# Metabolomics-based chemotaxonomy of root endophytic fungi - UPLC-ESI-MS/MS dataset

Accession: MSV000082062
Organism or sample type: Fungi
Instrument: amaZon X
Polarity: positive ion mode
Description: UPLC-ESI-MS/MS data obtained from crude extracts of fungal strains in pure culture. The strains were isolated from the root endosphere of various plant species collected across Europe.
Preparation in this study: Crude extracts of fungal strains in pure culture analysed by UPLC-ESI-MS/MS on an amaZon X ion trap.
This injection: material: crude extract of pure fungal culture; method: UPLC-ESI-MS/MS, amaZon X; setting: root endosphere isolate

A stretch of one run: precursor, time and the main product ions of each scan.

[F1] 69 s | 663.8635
607.3074	100
552.1683	58
551.1974	51
608.4712	29
495.0977	26
381.3994	14
572.3344	13
617.2429	12
527.2413	11
379.0248	11
607.8597	9
381.9599	8
224.7406	7
445.1157	7
287.9904	7
496.2939	7
495.9779	6
276.8654	6
453.1154	5
636.8027	5
598.9598	5
316.0843	4
606.4599	4
623.9297	4
330.0947	3
407.9279	3
606.9278	3
259.8962	2

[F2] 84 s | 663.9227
607.3290	100
551.2523	54
552.2455	42
495.2715	23
608.3039	19
332.0065	17
610.0322	15
505.6780	14
573.1162	13
660.2453	12
333.9873	12
606.1470	11
328.9492	11
516.0533	10
600.9296	10
496.2231	9
433.1783	9
588.0533	9
644.3035	9
660.0032	8
530.0818	8
332.9903	8
303.7131	8
235.9592	7
637.2091	7
440.0721	7
360.3477	7
588.2471	7

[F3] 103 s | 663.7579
551.2750	100
607.4087	75
552.2546	36
608.3110	31
600.2406	17
496.0827	16
608.4907	16
351.8769	15
616.1216	15
332.9906	14
627.4908	14
627.9303	13
613.5400	12
604.1153	12
592.8345	12
579.8363	12
333.9954	11
587.8964	11
328.8658	11
331.9943	10
644.1487	9
574.2048	8
588.9600	8
495.1176	7
366.9589	7
494.8653	7
530.0852	6
637.7095	6

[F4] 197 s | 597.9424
371.8396	100
507.8100	66
578.0627	40
579.0180	34
552.5736	33
522.1053	28
504.2406	26
562.0510	23
300.7138	23
417.7846	20
533.7792	19
208.9757	19
315.9008	18
387.0182	18
523.1140	18
300.9621	18
163.8968	17
565.6153	17
467.0221	17
518.1192	16
475.0219	16
560.7726	15
333.8656	15
310.1159	15
299.7741	15
301.7413	14
398.7405	14
405.1440	14

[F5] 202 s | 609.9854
533.9724	100
566.1758	31
537.1533	30
587.7107	29
536.2040	24
535.0986	24
485.9298	23
455.0222	22
590.0942	21
309.7808	21
508.0930	21
309.9519	21
536.7098	20
562.0645	20
535.9100	19
493.0532	18
287.8029	18
533.2441	17
535.5837	16
475.0019	16
505.0926	16
321.8354	15
564.9661	14
517.9840	14
416.4934	13
567.2142	12
166.8656	12
538.1465	12

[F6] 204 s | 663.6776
551.2306	100
607.2991	77
608.3457	26
607.4918	25
644.8913	22
495.1372	21
552.1825	18
630.6467	16
571.8961	16
604.9598	15
333.9605	15
559.1443	15
646.1727	14
331.9948	13
606.9353	13
379.8966	13
643.8655	13
658.3374	13
644.1029	13
496.1203	12
612.8343	11
290.2092	11
465.9826	10
613.9918	9
479.4615	9
583.8738	9
419.9088	8
521.6188	8

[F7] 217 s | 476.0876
459.1467	100
460.0320	56
327.0054	15
427.8428	14
362.0842	14
341.0338	12
236.8972	11
416.8967	11
457.9593	10
345.2404	9
274.9902	9
416.0251	8
459.8025	7
443.1465	6
282.9591	6
248.9177	6
455.8039	5
251.8972	5
370.1483	5
305.7415	5
456.8710	4
308.9589	4
379.9599	4
207.0840	4
283.8021	3
344.0839	3
445.7397	3
249.1268	3

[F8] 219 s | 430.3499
310.0830	100
412.1161	56
242.9905	42
384.9804	30
277.8653	29
399.3028	28
205.9281	26
402.1802	18
405.3028	17
394.8971	15
413.1783	15
219.9276	14
396.8663	13
414.8018	12
199.0542	12
325.1465	12
398.0528	11
410.1776	11
413.8459	10
195.0530	10
250.0520	9
230.2077	8
271.1452	7
245.7705	6
168.9898	6
372.1774	5
145.8640	5
308.0525	4

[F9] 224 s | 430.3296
405.8071	100
353.9295	100
310.0055	98
397.8652	97
385.9595	77
412.1470	72
401.9276	61
368.8975	59
310.8660	49
366.8036	48
387.8649	45
213.9949	44
384.0229	35
413.0832	24
393.8644	21
313.1459	20
218.9265	19
402.9027	16
410.0810	9

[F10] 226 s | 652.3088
470.1084	100
633.2831	82
536.8030	58
269.8970	52
266.9903	48
537.4906	45
628.1008	44
632.1496	42
606.0784	38
306.8968	38
414.8658	37
446.9283	36
615.0499	36
628.7411	34
632.8976	34
335.9902	33
484.0854	32
458.2403	32
573.0219	32
469.7776	32
539.9946	31
386.8970	30
634.7626	30
322.1181	29
455.7738	28
399.8341	27
477.9902	25
526.9909	24

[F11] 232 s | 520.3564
500.0927	100
503.1653	59
501.0633	36
502.0457	24
500.8293	14
251.8341	10
462.0541	10
444.9591	9
486.9101	9
444.1787	8
501.8347	8
340.8336	7
371.0190	6
480.8033	6
518.5284	5
460.9898	4
482.7389	4
403.9274	4
417.7079	3
383.9263	3
470.1487	3
158.9895	3
202.9270	3
445.2844	2
211.8643	2

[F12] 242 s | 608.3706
591.2438	100
592.2969	21
590.9281	15
488.0445	7
546.9931	6
588.1316	6
590.2451	5
206.9567	5
352.9988	5
415.0422	5
590.0256	5
560.0748	5
369.7719	4
495.1176	4
533.8696	4
335.0216	3
503.1793	3
370.9539	3
334.0644	3
530.0311	3
571.8659	3
459.1555	3
393.8015	3
285.9237	3
398.0530	3
485.5219	3
606.4906	2
270.0219	2

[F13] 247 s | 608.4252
591.2805	100
488.0120	70
595.4595	44
318.7637	41
455.9101	38
355.8345	35
535.0961	34
206.9991	33
492.0966	32
590.1445	31
336.8658	30
488.9636	26
491.0952	26
472.8671	23
505.0718	22
399.7425	21
534.0187	19
561.1498	19
574.1797	19
421.9286	19
546.1160	19
547.6466	19
383.9592	19
543.1671	18
483.9594	18
278.9913	18
515.9315	17
343.2715	17

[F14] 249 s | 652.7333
635.2617	100
636.4147	12
636.1542	10
606.9826	5
220.9599	5
309.1109	5
397.0331	5
634.0917	5
283.0341	5
587.1163	4
547.2226	3
441.1215	3
352.7751	3
634.2390	3
575.8610	2
326.9905	2
356.8029	2
633.1243	2
549.9285	2
353.1196	2
234.9280	2
592.3344	2

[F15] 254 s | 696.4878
679.3488	100
680.3087	23
591.2164	11
677.2755	9
370.9547	8
678.8260	7
675.6781	7
677.8666	5
637.4589	5
267.1428	5
605.8970	5
676.8407	5
327.3054	4
678.1530	4
494.8030	4
469.8697	4
506.0221	4
433.4617	4
220.8978	4
372.1779	4
367.8976	4
635.3864	3
635.0692	3
502.0855	3
531.0356	3
473.1637	3
249.8031	3
603.8662	3

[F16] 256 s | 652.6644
635.2436	100
634.1177	54
592.1455	52
635.4540	43
437.8351	40
632.8698	33
321.9280	29
369.8031	27
207.0215	27
440.9300	24
615.9731	24
633.0585	22
409.3657	20
591.9661	19
421.8974	19
550.9593	17
449.8349	16
518.8663	15
587.9906	15
394.8657	14
409.9598	14
223.8033	12
598.9901	12
439.9590	12
613.0854	11
515.2407	11
370.8661	11
608.9596	11

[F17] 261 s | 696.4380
677.2625	100
637.1805	95
679.1951	87
679.4188	79
648.0732	76
663.2631	70
624.8967	61
598.2095	57
651.0814	56
658.1672	51
414.9904	51
482.8656	47
652.2216	47
664.9594	44
661.1154	42
438.8347	41
658.9806	38
350.8969	33
473.7090	33
515.9278	32
676.0551	32
499.9282	30
633.1155	29
467.7732	27
616.7238	27
413.7407	26
566.6203	26
415.8387	24

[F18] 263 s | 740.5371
723.3917	100
721.1282	37
462.8525	24
610.0654	21
693.0156	20
720.4509	19
722.2298	18
703.4436	16
722.8268	15
357.9594	12
486.2092	11
593.4905	11
720.1201	11
380.7408	11
724.2648	10
648.9574	10
585.1158	10
667.4938	10
326.9297	9
592.2177	9
692.5217	8
485.0537	8
544.9906	8
400.0842	8
719.2400	8
639.8330	8
592.6497	8
702.9519	8

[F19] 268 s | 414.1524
250.8289	100
370.9654	23
248.8939	10
251.8387	8
367.3836	6
383.9610	6
247.9905	4
379.1156	3
376.0880	3
342.3389	3
274.1470	3
242.0533	3
138.8655	3
328.8030	3
232.8964	2
289.0843	2
196.7714	2

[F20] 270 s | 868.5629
850.5706	100
851.5372	70
852.5344	21
866.5193	18
720.4685	12
850.9847	8
722.5032	8
721.4747	7
795.9281	6
705.5311	6
750.6476	6
707.3655	6
397.2269	5
721.2996	5
597.7100	5
414.0161	5
723.4037	5
852.2969	5
688.7090	5
821.2585	5
688.1810	5
719.0844	4
752.0540	4
670.2098	4
822.5226	4
849.4085	3
810.5846	3
538.8978	3

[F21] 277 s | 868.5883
866.5242	100
722.4349	57
720.4355	55
723.4150	33
721.3918	28
850.4628	19
851.5170	17
412.0919	13
414.1902	13
851.1891	10
848.6897	8
724.6020	7
413.0455	7
835.9282	7
641.9286	7
827.4309	6
722.6716	6
254.8969	6
415.0276	6
741.1467	5
729.3034	5
639.3971	5
441.0845	5
850.7479	5
576.2903	5
595.0223	5
849.1167	4
831.1068	4

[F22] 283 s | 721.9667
574.2693	100
704.4025	87
576.4382	86
720.4312	65
705.4417	57
577.2422	44
412.0991	41
575.2036	35
414.1891	27
685.3035	25
702.0538	25
703.1629	23
413.0973	21
380.0638	16
341.0202	15
684.0810	13
394.1735	12
536.9293	12
558.2939	11
704.7720	10
575.3899	10
703.5573	10
658.1794	10
617.1141	10
294.9280	9
483.5002	9
695.2408	9
579.0220	9

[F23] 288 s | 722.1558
576.3360	100
414.1866	35
720.4400	30
574.3022	17
704.3474	17
412.1038	15
705.4448	14
577.0239	10
575.2186	9
577.2411	9
398.1398	8
702.1593	7
577.4396	7
366.1843	6
415.0867	6
382.1131	5
685.9916	5
557.8968	5
703.0845	5
381.1693	5
604.2090	4
394.3045	4
691.3855	4
396.1360	4
676.7408	4
314.9594	4
673.0247	4
559.2407	4

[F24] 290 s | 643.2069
411.0509	100
625.2400	33
623.1771	28
321.9907	17
624.0947	9
606.1728	9
203.0139	8
536.2179	8
412.0268	7
208.9967	5
605.3237	5
508.2421	4
626.3217	4
393.0576	3
641.3163	3
531.9134	3
570.2096	3
607.3201	2
631.9592	2
622.7780	2
410.3038	2
622.2056	2
531.1703	2
518.1085	2
292.9869	2

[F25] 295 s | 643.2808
411.0734	100
625.3477	24
623.1770	16
412.0835	11
536.1447	10
203.0022	7
626.3143	6
322.0761	6
625.0241	6
518.1301	5
460.0517	4
208.9774	4
322.9824	3
581.0175	3
423.0499	3
294.9377	3
385.8459	3
393.0517	3
589.4283	3
624.1146	3
623.7107	2
391.9287	2
625.9599	2
519.2008	2
321.8691	2
294.0646	2
582.8054	2
623.9120	2

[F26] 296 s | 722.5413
576.2948	100
704.4221	75
577.3117	39
378.1541	37
414.1315	35
705.2175	35
396.2087	30
705.4392	20
398.2176	16
704.9251	16
686.0139	15
578.2432	15
379.1131	14
704.5463	14
397.1715	12
675.2712	12
578.4380	11
720.3923	11
395.0799	10
683.0846	10
647.1470	10
685.1786	9
690.1176	9
477.0221	9
553.7750	8
703.4800	8
560.2429	8
688.4306	8

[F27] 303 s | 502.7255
262.8722	100
483.0091	29
435.9907	13
372.0875	10
261.0533	10
444.1034	10
470.1104	9
432.8140	8
443.0236	8
296.0216	7
321.9886	7
458.0225	7
487.1479	7
263.9321	6
456.8657	6
427.1284	6
484.2794	6
454.8656	6
483.8042	6
263.0850	6
365.2405	5
482.7253	5
482.4279	5
332.9278	5
433.9592	5
279.2845	5
333.9590	5
485.8962	5

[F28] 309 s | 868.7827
706.4514	100
722.4668	93
398.1985	67
723.4272	44
707.4371	42
399.2572	16
708.4654	11
724.4689	10
560.3151	8
380.1983	5
561.2979	5
850.4937	3
400.1747	2

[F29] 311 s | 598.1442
308.8435	100
309.8954	98
581.0596	45
580.1714	34
595.7761	22
310.7479	21
494.7094	21
538.9490	20
578.0913	18
579.1475	17
561.2664	16
573.1781	16
533.9140	15
228.0530	14
485.8037	14
467.0529	14
578.9581	14
507.9604	14
566.2354	14
480.3344	13
357.7983	13
515.0227	13
256.8656	12
398.0847	12
342.0219	12
427.0544	11
590.4901	11
582.1187	11

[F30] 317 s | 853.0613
706.4211	100
707.4769	43
398.2045	17
708.5004	10
399.1815	8
560.3817	4
706.8550	2
380.1098	2

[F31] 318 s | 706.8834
560.3198	100
398.1743	54
561.2935	44
399.1916	12
380.2281	7
562.3335	6
381.2101	3

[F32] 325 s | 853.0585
706.4654	100
707.4465	43
398.2080	24
708.4640	9
560.3741	5
399.2053	4
380.1981	4
850.5289	3
704.5647	2

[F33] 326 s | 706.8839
560.3047	100
398.1704	47
561.3112	41
399.1888	16
380.1737	7
562.3158	7
381.1932	4
366.1609	4
704.4004	2

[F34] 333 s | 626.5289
488.0173	100
607.1487	51
606.1487	48
608.2229	28
488.9950	23
462.0362	20
609.1654	17
363.9576	15
460.0274	11
460.9676	7
463.1005	5
501.0634	4
489.9807	3
201.0050	3
311.0459	3
525.1790	3
504.9899	3
297.9859	3
609.5161	2
494.8925	2
610.2999	2
364.8758	2
551.1250	2
464.0038	2
324.9745	2
498.5229	2
337.9680	2

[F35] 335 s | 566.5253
464.0768	100
508.1239	55
465.0040	25
462.0264	8
509.2064	7
549.2056	7
251.9791	6
488.5919	5
500.8369	4
291.8850	4
495.5549	4
546.1759	4
506.2096	3
547.2397	3
207.9232	3
527.4346	3
416.9685	3
395.1467	3
548.2112	3
491.8041	3
478.2099	2
446.1472	2
518.1166	2
534.0850	2
489.4907	2
230.9592	2
548.0134	2
502.9639	2

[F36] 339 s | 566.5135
315.2420	100
508.1321	88
466.0219	62
464.2307	61
301.0218	60
423.3972	52
535.2501	50
546.9910	47
535.8660	47
374.4595	45
548.1963	41
543.0527	41
460.1172	40
491.1469	39
222.9592	38
482.9596	37
333.0227	37
508.8709	35
532.1470	31
546.1782	30
311.8344	29
446.0861	27
370.7725	27
251.1773	25
536.8965	25
270.2085	20
503.2089	19
520.5928	18

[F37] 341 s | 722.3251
720.5304	100
574.3021	51
412.1711	43
575.3204	32
705.4424	26
576.1981	26
704.2750	21
596.2407	20
704.7338	20
678.9517	18
266.7717	15
576.3586	15
465.5242	12
394.1159	12
659.0546	11
690.3033	11
573.0219	10
703.3610	9
660.9597	9
646.5841	9
247.9906	9
341.2410	8
380.1782	8
437.8967	7
261.9590	7
704.0566	7
591.0840	7
494.8967	7

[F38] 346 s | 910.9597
764.4769	100
748.5075	87
765.5010	42
749.4992	39
850.5404	39
398.2083	25
851.5453	23
750.4995	10
380.2299	9
766.4463	7
602.3933	7
688.4564	6
399.2297	5
852.4846	5
603.3459	4
381.2112	4
689.5462	4
704.4619	3
366.1622	3
764.9605	2

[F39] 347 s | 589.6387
322.0109	100
393.0140	53
209.0277	24
381.0319	22
323.0711	19
181.0418	18
476.0884	11
268.0085	11
393.9663	10
392.7408	9
570.0865	9
532.9240	7
294.0334	6
293.7585	6
392.2508	6
182.0342	6
382.0136	5
555.0533	5
478.7469	5
469.5226	5
571.1740	4
540.0818	4
572.0148	4
561.1355	4
556.9695	4
530.8959	4
570.8057	3
526.8516	3

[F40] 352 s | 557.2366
524.9427	100
541.9159	95
525.9399	79
538.9407	39
542.9178	30
526.9214	19
539.9678	11
528.9531	10
496.9095	6
512.9185	4
529.8605	3
543.8824	2
523.9069	2
497.9177	2

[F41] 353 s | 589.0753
321.9878	100
304.9931	80
393.0551	69
554.9200	62
305.9843	43
476.1091	32
181.0359	14
348.9708	14
406.0535	12
530.9152	11
405.1393	11
526.8661	10
531.3976	10
556.9357	9
571.3635	9
461.0239	9
267.9821	9
291.9819	9
568.9180	8
474.2107	8
585.4278	8
329.8655	8
507.8911	8
569.9308	7
381.0348	7
208.8355	7
255.9599	7
209.0511	7

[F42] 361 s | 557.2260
541.9051	100
524.9000	64
525.8911	56
538.9047	47
539.9324	27
542.9052	22
526.8728	14
529.0967	9
496.7959	9
344.0222	8
529.9274	8
495.1105	8
337.9821	7
524.0220	6
513.8970	5
540.9590	5
538.2843	5
512.7095	5
460.1780	5
536.9106	5
439.7721	4
451.9903	4
406.9084	4
393.6810	4
510.2410	3
471.9280	3
522.9349	3
479.3351	3

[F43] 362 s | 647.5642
603.2817	100
629.2963	75
557.2433	29
630.2664	29
604.2750	28
601.3831	17
619.3699	16
585.2637	13
558.2548	12
611.2977	11
500.2195	7
586.2508	7
575.2930	7
583.2249	5
584.3324	5
516.1674	5
501.1618	5
612.2928	4
602.3605	4
472.1372	4
387.1728	4
605.3529	4
506.2063	3
620.3277	3
490.1061	3
631.3279	2
576.2031	2

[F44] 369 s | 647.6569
603.3175	100
629.2894	76
604.2734	34
557.2708	24
630.2903	23
585.2789	20
619.3435	18
601.3447	18
575.3103	12
500.2348	11
611.2754	10
558.2247	9
605.3076	6
620.3229	5
612.2945	5
583.2946	5
602.3450	5
506.1761	5
631.2914	4
516.1843	4
584.3170	4
586.1818	4
415.1271	3
387.1033	3
472.1677	3
576.2937	3
559.3271	2
501.1416	2

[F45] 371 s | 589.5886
322.0034	100
393.0320	68
381.0799	25
208.9852	22
268.0005	15
323.0460	10
181.0164	10
321.3890	8
394.0136	8
476.0563	7
293.9750	6
554.9180	4
210.0114	4
292.8939	3
526.8481	2
569.9175	2
571.2438	2

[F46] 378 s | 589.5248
321.9677	100
393.0402	62
381.0617	23
541.0114	23
209.0016	22
511.0120	20
526.8990	19
181.0369	17
293.9680	17
568.9252	15
512.0601	14
536.9118	14
509.9206	13
508.9684	12
554.9502	10
569.9379	10
393.9222	9
571.0341	9
323.0573	8
541.8176	7
310.6789	6
332.0012	6
405.1350	6
268.1454	6
537.8227	6
511.7519	5
300.8637	5
324.9592	5

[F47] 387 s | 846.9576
814.4829	100
815.4603	46
609.3438	27
610.3369	10
816.4185	6
783.3085	6
829.0459	5
782.4308	4
591.2651	4
813.1868	3
844.5845	3
596.8348	3
816.5592	2
704.0534	2
382.0844	2
783.5923	2
827.7438	2

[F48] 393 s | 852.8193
706.5016	100
707.4836	31
398.1948	31
708.4134	15
834.3688	8
746.3708	6
587.4904	6
813.3344	6
805.2053	5
815.1788	5
832.1516	5
820.4852	5
366.9478	4
463.9594	4
702.1672	4
835.4818	4
483.4903	4
821.1340	4
385.1153	4
790.9310	4
462.1780	4
761.3709	4
688.0844	4
732.8363	3
813.8228	3
834.1287	3
633.3969	3
399.1156	3

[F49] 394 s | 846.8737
814.4085	100
815.4110	53
609.3656	30
827.1482	21
591.2683	16
610.2726	15
681.1785	10
500.9282	10
782.6125	9
425.1159	9
693.2093	8
801.9282	8
761.9297	8
814.1041	7
648.4229	7
401.8344	7
798.1516	7
702.4910	7
808.9408	6
798.8968	6
823.3054	6
708.9907	6
727.1156	6
784.5216	6
810.2349	6
782.2582	6
799.8884	6
635.5222	6

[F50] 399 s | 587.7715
530.9441	100
554.9031	77
526.9193	60
500.1158	35
540.9926	27
505.1490	26
543.9283	24
568.9329	23
508.8568	23
555.9550	23
527.9697	23
567.1782	22
546.8967	21
536.8657	21
468.0219	20
570.2036	19
544.8040	19
524.8969	17
556.8447	14
360.9591	13
503.8349	13
440.3037	13
570.8733	11
343.7405	11
571.0381	10
571.9298	10
445.1485	10
540.6785	9

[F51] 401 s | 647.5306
603.2183	100
599.4415	90
585.3343	88
628.0559	81
619.3655	73
583.3291	71
622.0535	65
629.1810	65
558.9908	63
209.0219	59
570.1468	57
603.4133	57
617.2562	53
565.1201	51
216.0530	49
604.5463	48
630.3489	46
574.2719	44
631.4329	43
407.7096	37
627.2118	37
631.1585	37
611.0535	36
462.8680	36
391.4606	36
587.3034	35
604.2712	35
573.1160	32
